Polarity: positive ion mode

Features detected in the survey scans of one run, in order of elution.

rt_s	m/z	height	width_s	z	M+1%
1064	341.276	1.5e1	4	-	-
1064	147.990	1.5e1	4	-	-
1064	331.219	1.4e1	5	-	-
1064	675.666	5.2e1	7	-	-
1064	687.643	5.1e1	6	-	-
1064	560.515	4.3e1	4	-	-
1064	691.678	4.2e1	6	-	-
1064	545.474	4.0e1	8	-	-
1064	639.662	2.3e1	4	-	-
1064	542.452	2.1e1	4	-	-
1064	429.324	2.0e1	4	-	-
1064	486.512	1.6e1	6	-	-
1065	549.512	4.5e1	6	-	-
1065	728.684	3.5e1	3	-	-
1065	570.596	3.3e1	7	-	-
1065	744.725	3.1e1	2	-	-
1065	713.678	2.9e1	8	-	-
1065	733.577	2.5e1	4	-	-
1065	371.289	2.5e1	4	-	-
1065	495.465	1.8e1	4	-	-
1065	551.534	4.7e1	6	-	-
1065	523.503	4.3e1	17	-	-
1065	539.527	3.6e1	4	-	-
1065	570.479	3.2e1	4	-	-
1065	509.487	2.7e1	16	-	-
1065	542.564	2.6e1	6	-	-
1065	393.309	1.5e1	4	-	-
1065	421.334	1.4e1	4	-	-
1065	748.545	1.3e1	5	-	-
1066	615.565	5.2e1	2	-	-
1066	670.625	4.8e1	4	-	-
1066	698.654	4.2e1	4	-	-
1066	507.477	3.6e1	7	-	-
1066	521.479	3.6e1	6	-	-
1066	694.516	3.3e1	4	-	-
1066	475.410	1.5e1	3	-	-
1066	465.430	1.4e1	4	-	-
1066	250.186	1.4e1	4	-	-
1066	601.544	5.1e1	15	-	-
1066	663.656	4.8e1	4	-	-
1066	534.501	3.8e1	4	-	-
1066	525.518	3.4e1	5	-	-
1066	519.466	3.2e1	7	-	-
1066	491.419	2.4e1	5	-	-
1066	355.288	1.7e1	5	-	-
1067	511.501	2.9e1	3	-	-
1067	496.479	2.9e1	5	-	-
1067	512.526	2.7e1	3	-	-
1067	338.349	5.2e1	11	-	-
1067	524.515	4.7e1	3	-	-
1067	535.497	4.3e1	11	-	-
1067	445.317	2.4e1	6	-	-
1067	708.517	2.1e1	4	-	-
1067	677.497	2.0e1	4	-	-
1069	528.853	5.1e1	2	-	-
1069	106.091	4.7e1	3	-	-
1069	192.982	5.1e1	2	-	-
1069	405.809	2.1e1	2	-	-
1070	179.000	3.3e1	3	-	-
1070	370.835	4.9e1	6	-	-
1070	124.961	3.4e1	6	-	-
1071	158.007	4.0e1	7	-	-
1071	137.969	3.8e1	3	-	-
1071	108.967	3.1e1	4	-	-
1071	240.895	2.8e1	6	-	-
1071	139.471	2.1e1	3	-	-
1071	195.999	2.1e1	5	-	-
1071	491.711	2.0e1	4	-	-
1072	448.724	1.8e1	4	-	-
1072	314.827	1.6e1	5	-	-
1073	259.893	5.2e1	12	-	-
1073	396.746	4.2e1	4	-	-
1073	153.986	3.6e1	5	-	-
1073	479.721	1.8e1	6	-	-
1073	139.927	1.4e1	4	-	-
1073	462.734	9.8e0	3	-	-
1073	433.726	9.2e0	4	-	-
1073	413.757	2.2e1	4	-	-
1073	397.751	1.8e1	3	-	-
1073	311.829	1.2e1	4	-	-
1074	133.932	4.4e1	3	-	-
1074	293.863	3.1e1	6	-	-
1074	354.843	3.0e1	3	-	-
1074	212.888	2.9e1	3	-	-
1074	525.693	2.0e1	5	-	-
1074	163.992	1.8e1	4	-	-
1074	381.761	1.2e1	4	-	-
1074	379.797	1.2e1	3	-	-
1074	145.933	3.8e1	4	-	-
1074	295.866	1.8e1	3	-	-
1074	359.812	1.8e1	3	-	-
1074	153.954	1.7e1	7	-	-
1074	563.655	1.4e1	3	-	-
1075	125.969	1.8e1	3	-	-
1075	140.959	3.6e1	6	-	-
1075	262.867	2.8e1	4	-	-
1075	236.943	1.1e1	4	-	-
1076	143.043	1.3e1	4	-	-
1076	115.968	3.4e1	6	-	-
1076	102.016	1.8e1	11	-	-
1076	253.848	1.1e1	5	-	-
1077	217.867	1.8e1	8	-	-
1077	127.970	2.1e1	10	-	-
1077	230.897	1.9e1	5	-	-
1077	451.797	1.8e1	4	-	-
1077	272.897	1.2e1	5	-	-
1078	494.810	3.5e1	4	-	-
1078	126.964	3.0e1	6	-	-
1078	421.800	1.8e1	6	-	-
1078	304.896	4.9e1	7	-	-
1078	127.460	2.5e1	9	-	-
1078	223.991	2.2e1	5	-	-
1078	153.003	2.2e1	5	-	-
1078	185.923	1.4e1	4	-	-
1078	208.424	1.3e1	6	-	-
1078	170.983	1.2e1	6	-	-
1079	149.959	5.0e1	13	-	-
1079	213.895	2.7e1	5	-	-
1079	109.024	1.8e1	14	-	-
1079	125.473	1.3e1	9	-	-
1079	274.859	1.3e1	5	-	-
1079	113.021	9.7e0	6	-	-
1079	512.831	3.7e1	9	-	-
1079	158.003	2.2e1	6	-	-
1079	122.967	1.1e1	8	-	-
1080	110.522	3.6e1	16	-	-
1080	256.897	2.8e1	2	-	-
1080	143.052	9.1e0	8	-	-
1080	260.883	3.5e1	4	-	-
1080	406.798	2.5e1	6	-	-
1080	273.898	1.6e1	6	-	-
1081	299.913	3.4e1	6	-	-
1081	146.982	2.6e1	5	-	-
1081	136.464	1.6e1	11	-	-
1081	127.967	1.6e1	7	-	-
1081	365.795	1.4e1	4	-	-
1081	187.968	1.3e1	2	-	-
1081	480.727	3.0e1	9	-	-
1081	494.818	2.4e1	6	-	-
1081	158.008	2.2e1	8	-	-
1082	304.900	4.0e1	13	-	-
1082	238.377	1.3e1	11	-	-
1082	206.433	1.0e1	5	-	-
1082	129.963	2.3e1	4	-	-
1082	256.902	2.2e1	4	-	-
1082	148.473	1.3e1	3	-	-
1083	285.894	2.1e1	3	-	-
1083	318.798	2.4e1	5	-	-
1083	153.006	1.7e1	3	-	-
1083	316.806	1.0e1	3	-	-
1084	151.953	1.2e1	4	-	-
1084	552.670	1.1e1	4	-	-
1084	509.730	3.6e1	4	-	-
1084	288.896	1.7e1	6	-	-
1085	276.901	3.0e1	11	-	-
1085	131.974	2.0e1	6	-	-
1085	263.875	4.1e1	3	-	-
1085	361.804	1.9e1	3	-	-
1086	144.989	2.1e1	3	-	-
1086	185.923	1.2e1	4	-	-
1086	213.894	1.1e1	4	-	-
1086	126.973	2.3e1	5	-	-
1086	247.871	1.9e1	4	-	-
1087	454.807	1.1e1	4	-	-
1087	140.966	1.6e1	5	-	-
1087	414.757	1.0e1	9	-	-
1088	303.890	3.8e1	7	-	-
1088	304.893	3.1e1	7	-	-
1088	361.797	1.5e1	7	-	-
1090	244.873	3.7e1	6	-	-
1090	156.973	3.7e1	5	-	-
1090	480.728	2.1e1	3	-	-
1090	140.956	1.4e1	4	-	-
1090	144.985	1.3e1	5	-	-
1090	193.930	9.1e0	4	-	-
1090	318.802	3.3e1	8	-	-
1090	176.976	1.0e1	4	-	-
1091	259.893	3.9e1	6	-	-
1091	256.897	3.0e1	5	-	-
1091	552.649	1.3e1	4	-	-
1091	409.788	1.1e1	5	-	-
1091	247.876	2.6e1	6	-	-
1091	276.907	2.1e1	4	-	-
1091	265.879	9.1e0	4	-	-
1092	108.963	1.4e1	6	-	-
1092	125.965	1.2e1	5	-	-
1092	263.871	5.1e1	12	-	-
1092	184.987	1.6e1	6	-	-
1092	338.845	9.8e0	5	-	-
1093	143.965	4.7e1	18	-	-
1093	275.891	2.3e1	3	-	-
1093	149.964	2.1e1	5	-	-
1094	184.993	1.9e1	6	-	-
1095	193.931	1.4e1	6	-	-
1095	361.809	1.1e1	5	-	-
1096	248.871	1.4e1	6	-	-
1096	155.980	1.0e1	3	-	-
1096	264.877	1.1e1	5	-	-
1096	117.962	1.1e1	4	-	-
1097	218.873	1.2e1	4	-	-
1097	126.969	1.7e1	4	-	-
1097	156.972	1.6e1	10	-	-
1098	184.988	1.8e1	4	-	-
1098	112.020	1.3e1	8	-	-
1098	361.797	1.1e1	4	-	-
1098	261.869	1.2e1	7	-	-
1099	149.956	1.2e1	3	-	-
1099	303.893	1.8e1	10	-	-
1100	153.958	1.1e1	4	-	-
1100	115.974	2.6e1	5	-	-
1100	158.007	1.5e1	6	-	-
1102	111.976	3.5e1	9	-	-
1102	193.925	1.5e1	4	-	-
1103	139.971	4.9e1	9	-	-
1103	102.014	1.0e1	9	-	-
1103	171.995	9.1e0	6	-	-
1103	103.960	9.1e0	2	-	-
1105	115.970	2.4e1	11	-	-
1105	241.895	1.4e1	6	-	-
1106	114.972	3.9e1	9	-	-
1107	256.896	1.1e1	4	-	-
1108	139.967	4.1e1	15	-	-
1108	159.970	3.2e1	9	-	-
1109	107.954	1.3e1	9	-	-
1110	145.935	4.7e1	16	-	-
1110	193.932	1.6e1	3	-	-
1110	149.955	9.7e0	7	-	-
1111	263.872	3.2e1	7	-	-
1111	114.968	3.0e1	7	-	-
1111	146.941	2.0e1	14	-	-
1111	287.897	1.8e1	8	-	-
1111	259.888	1.6e1	7	-	-
1112	117.938	4.0e1	14	-	-
1112	303.886	1.0e1	9	-	-
1113	145.938	4.8e1	5	-	-
1113	163.947	1.8e1	5	-	-
1113	303.893	1.7e1	5	-	-
1113	363.804	1.3e1	5	-	-
1113	158.009	1.2e1	8	-	-
1114	154.978	2.0e1	5	-	-
1114	139.026	1.0e1	7	-	-
1114	158.013	1.0e1	5	-	-
1115	159.975	2.7e1	10	-	-
1115	184.985	1.4e1	6	-	-
1117	146.945	2.4e1	8	-	-
1117	182.986	2.2e1	4	-	-
1117	363.793	1.3e1	10	-	-
1117	186.963	3.3e1	7	-	-
1118	111.973	1.4e1	5	-	-
1118	276.909	1.4e1	5	-	-
1119	143.969	4.2e1	4	-	-
1119	193.930	1.3e1	5	-	-
1120	145.933	4.6e1	7	-	-
1120	184.991	1.2e1	5	-	-
1120	275.900	1.0e1	5	-	-
1120	143.964	3.9e1	11	-	-
1120	146.942	2.1e1	4	-	-
1121	100.937	2.5e1	16	-	-
1121	287.897	1.1e1	4	-	-
1121	163.949	1.5e1	7	-	-
1122	154.972	1.7e1	12	-	-
1123	107.953	2.2e1	8	-	-
1124	135.951	3.4e1	14	-	-
1124	146.939	2.6e1	3	-	-
1124	259.896	9.1e0	4	-	-
1124	159.969	2.5e1	4	-	-
1125	186.964	3.6e1	14	-	-
1125	140.963	1.0e1	14	-	-
1128	159.976	1.5e1	3	-	-
1128	111.033	9.1e0	7	-	-
1129	195.921	1.2e1	3	-	-
1130	139.971	3.2e1	18	-	-
1130	163.951	2.0e1	3	-	-
1130	143.965	4.0e1	23	-	-
1130	154.970	9.6e0	3	-	-
1134	114.973	1.4e1	3	-	-
1135	117.939	4.5e1	30	-	-
1135	146.941	3.2e1	7	-	-
1137	135.952	3.8e1	6	1	13
1137	107.955	2.3e1	4	-	-
1139	128.954	4.3e1	11	-	-
1139	235.882	1.1e1	3	-	-
1140	163.950	1.7e1	6	-	-
1141	154.971	1.1e1	9	-	-
1141	107.954	2.5e1	32	-	-
1142	182.971	1.4e1	6	-	-
1144	130.970	3.6e1	9	-	-
1145	135.951	3.8e1	24	-	-
1147	135.949	3.9e1	10	-	-
1147	158.007	1.0e1	7	-	-
1148	114.973	1.3e1	6	-	-
1149	117.937	4.4e1	4	-	-
1150	186.964	2.7e1	11	-	-
1151	100.937	2.7e1	6	-	-
1151	142.965	2.7e1	5	-	-
1151	163.946	1.7e1	8	-	-
1151	263.873	1.6e1	10	-	-
1151	139.025	1.1e1	9	-	-
1152	146.942	2.5e1	9	-	-
1153	143.962	3.1e1	16	-	-
1154	139.028	1.0e1	5	-	-
1156	258.893	1.9e1	10	-	-
1157	246.869	1.3e1	6	-	-
1157	143.966	3.4e1	6	-	-
1157	142.964	1.4e1	4	-	-
1158	139.972	2.3e1	4	-	-
1159	114.969	1.2e1	7	-	-
1160	145.935	5.0e1	16	-	-
1160	186.959	2.4e1	3	-	-
1160	193.928	9.1e0	3	-	-
1161	146.939	2.3e1	5	-	-
1161	163.947	1.8e1	12	1	11
1167	142.963	2.4e1	4	-	-
